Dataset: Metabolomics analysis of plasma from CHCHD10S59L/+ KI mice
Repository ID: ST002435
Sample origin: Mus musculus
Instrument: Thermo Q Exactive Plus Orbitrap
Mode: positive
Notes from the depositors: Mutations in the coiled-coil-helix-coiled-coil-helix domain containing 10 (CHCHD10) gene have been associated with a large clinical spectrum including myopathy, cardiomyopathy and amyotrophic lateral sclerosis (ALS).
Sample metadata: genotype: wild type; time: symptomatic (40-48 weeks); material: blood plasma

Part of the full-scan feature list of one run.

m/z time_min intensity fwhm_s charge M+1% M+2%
766.658 1.11 8.4e5 3 1 51 -
682.616 1.11 6.1e5 2 - - -
722.610 1.11 6.1e5 4 1 70 -
336.312 1.11 6.1e5 3 - - -
782.653 1.11 5.7e5 3 - - -
820.633 1.11 5.6e5 3 1 55 -
764.607 1.11 4.7e5 3 - - -
302.221 1.11 4.6e5 3 - - -
822.648 1.11 4.3e5 3 - - -
776.644 1.11 4.0e5 2 - - -
766.622 1.11 3.8e5 2 - - -
686.561 1.11 3.6e5 2 - - -
776.607 1.11 3.0e5 2 - - -
243.211 1.11 1.6e6 5 - - -
780.638 1.11 9.1e5 3 1 47 -
703.569 1.11 9.0e5 4 - - -
631.496 1.11 8.6e5 4 1 33 -
575.506 1.11 8.3e5 4 1 47 -
728.586 1.11 8.2e5 3 1 53 -
709.544 1.11 6.1e5 3 - - -
617.516 1.11 5.7e5 4 - - -
722.593 1.11 5.5e5 2 - - -
792.673 1.11 5.5e5 3 - - -
675.538 1.11 5.5e5 3 - - -
710.558 1.11 5.5e5 2 - - -
806.653 1.11 5.3e5 3 1 64 -
724.539 1.11 5.3e5 3 - - -
730.600 1.11 5.0e5 3 - - -
750.592 1.11 4.8e5 2 - - -
603.536 1.11 4.8e5 3 - - -
601.522 1.11 4.7e5 3 - - -
685.558 1.11 4.6e5 3 - - -
762.594 1.11 4.6e5 3 - - -
808.633 1.11 4.5e5 2 - - -
806.618 1.11 4.5e5 3 1 56 -
750.627 1.11 4.3e5 3 1 53 -
652.554 1.11 4.2e5 3 - - -
578.524 1.11 4.2e5 4 - - -
416.269 1.11 4.0e5 2 - - -
249.222 1.11 3.9e5 4 - - -
645.563 1.11 3.6e5 2 - - -
609.510 1.11 3.5e5 2 - - -
629.480 1.11 3.5e5 3 - - -
708.580 1.11 3.3e5 3 - - -
707.528 1.11 3.0e5 3 - - -
726.593 1.11 2.9e5 2 - - -
635.526 1.11 2.9e5 1 - - -
681.486 1.11 2.8e5 2 - - -
723.523 1.11 2.7e5 2 - - -
712.593 1.12 2.2e6 3 1 45 -
719.564 1.12 2.1e6 4 - - -
770.595 1.12 1.6e6 5 - - -
695.563 1.12 1.5e6 3 - - -
640.518 1.12 1.4e6 4 - - -
784.575 1.12 1.3e6 4 - - -
666.534 1.12 1.1e6 3 - - -
605.479 1.12 1.0e6 4 - - -
668.548 1.12 9.5e5 4 1 53 -
701.553 1.12 9.3e5 4 1 53 -
869.377 1.12 8.8e5 2 - - -
397.384 1.12 8.2e5 5 1 36 -
710.575 1.12 7.9e5 5 - - -
633.511 1.12 7.8e5 3 - - -
717.548 1.12 7.7e5 5 1 65 -
261.186 1.12 7.1e5 5 - - -
636.558 1.12 7.0e5 3 1 49 -
219.211 1.12 6.5e5 6 - - -
229.196 1.12 6.5e5 4 - - -
319.285 1.12 5.9e5 3 - - -
381.353 1.12 5.8e5 5 - - -
711.559 1.12 5.8e5 4 - - -
591.501 1.12 5.6e5 3 - - -
756.609 1.12 4.8e5 4 - - -
787.594 1.12 4.6e5 4 - - -
659.543 1.12 4.4e5 3 - - -
780.602 1.12 4.4e5 4 - - -
610.543 1.12 4.4e5 3 - - -
726.554 1.12 4.0e5 3 - - -
810.614 1.12 3.6e5 2 - - -
691.533 1.12 3.5e5 4 - - -
794.653 1.12 3.4e5 3 1 72 -
724.575 1.12 3.2e5 3 - - -
634.543 1.12 3.1e5 2 - - -
231.211 1.12 3.0e5 5 - - -
744.580 1.12 3.0e5 3 - - -
708.543 1.12 3.0e5 3 - - -
283.207 1.12 3.0e5 3 - - -
653.556 1.12 2.9e5 2 - - -
647.542 1.12 2.8e5 2 - - -
647.578 1.12 2.8e5 2 - - -
352.249 1.12 2.7e5 3 - - -
255.211 1.12 2.6e5 3 - - -
599.506 1.12 2.6e5 2 - - -
615.501 1.12 5.4e5 4 1 52 -
638.501 1.12 4.3e5 3 - - -
603.464 1.12 3.5e5 3 - - -
760.588 1.12 3.1e5 3 - - -
261.259 1.12 2.7e5 3 - - -
615.370 1.12 2.0e6 3 1 51 15
632.397 1.12 1.7e6 3 1 47 -
607.496 1.12 1.0e6 3 1 46 -
577.521 1.12 9.6e5 4 - - -
257.227 1.12 9.5e5 5 1 25 -
648.392 1.12 9.4e5 3 1 42 -
318.215 1.12 8.3e5 3 - - -
313.275 1.12 7.7e5 5 - - -
750.568 1.12 7.3e5 3 - - -
233.227 1.12 7.0e5 6 - - -
589.485 1.12 6.7e5 4 1 60 -
259.243 1.12 6.7e5 4 - - -
259.207 1.12 6.6e5 3 - - -
365.322 1.12 6.6e5 5 - - -
397.348 1.12 6.2e5 6 - - -
751.552 1.12 5.8e5 5 - - -
680.482 1.12 5.4e5 3 - - -
148.121 1.12 5.1e5 5 - - -
704.572 1.12 4.7e5 4 - - -
766.562 1.12 4.6e5 4 - - -
684.544 1.12 4.4e5 4 - - -
297.234 1.12 4.4e5 3 - - -
276.205 1.12 4.3e5 7 - - -
223.134 1.12 4.1e5 4 - - -
120.089 1.12 3.8e5 4 - - -
244.215 1.12 3.7e5 4 - - -
731.527 1.12 3.7e5 3 - - -
313.290 1.12 3.5e5 4 - - -
397.312 1.12 3.5e5 2 - - -
310.211 1.12 3.3e5 4 - - -
699.537 1.12 3.3e5 2 - - -
733.543 1.13 1.1e6 5 1 52 -
621.313 1.13 9.2e5 4 1 34 -
215.180 1.13 7.5e5 6 - - -
205.123 1.13 7.5e5 7 - - -
626.538 1.13 6.3e5 3 - - -
641.521 1.13 6.1e5 4 - - -
740.612 1.13 5.2e5 3 - - -
287.274 1.13 5.1e5 5 - - -
297.186 1.13 4.8e5 5 - - -
800.571 1.13 4.6e5 4 - - -
371.103 1.13 4.0e5 3 - - -
249.149 1.13 3.9e5 6 - - -
631.365 1.13 3.8e5 2 - - -
116.063 1.13 3.6e5 6 - - -
570.491 1.13 3.5e5 3 - - -
634.514 1.13 2.9e5 3 - - -
720.565 1.13 1.1e6 4 - - -
189.164 1.13 9.2e5 6 - - -
661.558 1.13 7.7e5 4 1 52 -
785.578 1.13 6.5e5 3 - - -
219.175 1.13 6.2e5 9 - - -
667.536 1.13 5.2e5 3 - - -
682.528 1.13 3.7e5 3 - - -
680.512 1.13 3.7e5 3 - - -
558.490 1.13 3.4e5 3 - - -
554.459 1.13 3.3e5 3 - - -
576.468 1.13 3.2e5 2 - - -
574.485 1.13 2.8e5 2 - - -
752.585 1.14 1.9e6 4 1 46 -
352.221 1.14 1.4e6 4 - - -
365.197 1.14 1.4e6 5 1 25 -
682.366 1.14 8.7e5 3 1 47 -
642.533 1.14 8.6e5 3 1 46 -
786.591 1.14 7.7e5 5 - - -
735.557 1.14 7.6e5 5 - - -
771.599 1.14 7.5e5 5 1 43 -
638.339 1.14 6.6e5 3 - - -
339.290 1.14 6.4e5 6 - - -
372.363 1.14 5.6e5 5 - - -
606.482 1.14 4.7e5 4 - - -
209.118 1.14 4.4e5 6 - - -
207.102 1.14 3.2e5 4 - - -
71.086 1.14 2.8e5 4 - - -
725.543 1.14 2.7e5 3 - - -
347.186 1.14 1.5e6 4 1 27 -
472.335 1.14 1.2e6 3 1 27 -
128.063 1.14 1.0e6 9 - - -
203.180 1.14 8.7e5 6 - - -
141.070 1.14 6.4e5 8 - - -
329.176 1.14 6.3e5 4 - - -
749.537 1.14 5.5e5 4 - - -
183.102 1.14 4.8e5 3 - - -
217.196 1.14 4.7e5 6 - - -
778.596 1.14 4.6e5 4 1 74 -
345.171 1.14 4.2e5 4 - - -
551.411 1.14 4.1e5 1 - - -
285.259 1.14 4.0e5 3 - - -
337.025 1.14 3.9e5 3 - - -
556.439 1.14 2.8e5 2 - - -
193.196 1.14 2.7e5 4 - - -
275.165 1.14 2.7e5 3 - - -
179.180 1.14 2.7e5 4 - - -
431.180 1.15 1.9e6 3 1 31 -
391.285 1.15 1.2e6 3 1 22 -
419.317 1.15 1.1e6 3 1 33 -
721.577 1.15 6.7e5 4 - - -
715.531 1.15 5.7e5 4 - - -
313.181 1.15 5.0e5 6 - - -
273.259 1.15 4.2e5 5 - - -
332.195 1.15 4.1e5 4 - - -
802.586 1.15 3.3e5 4 - - -
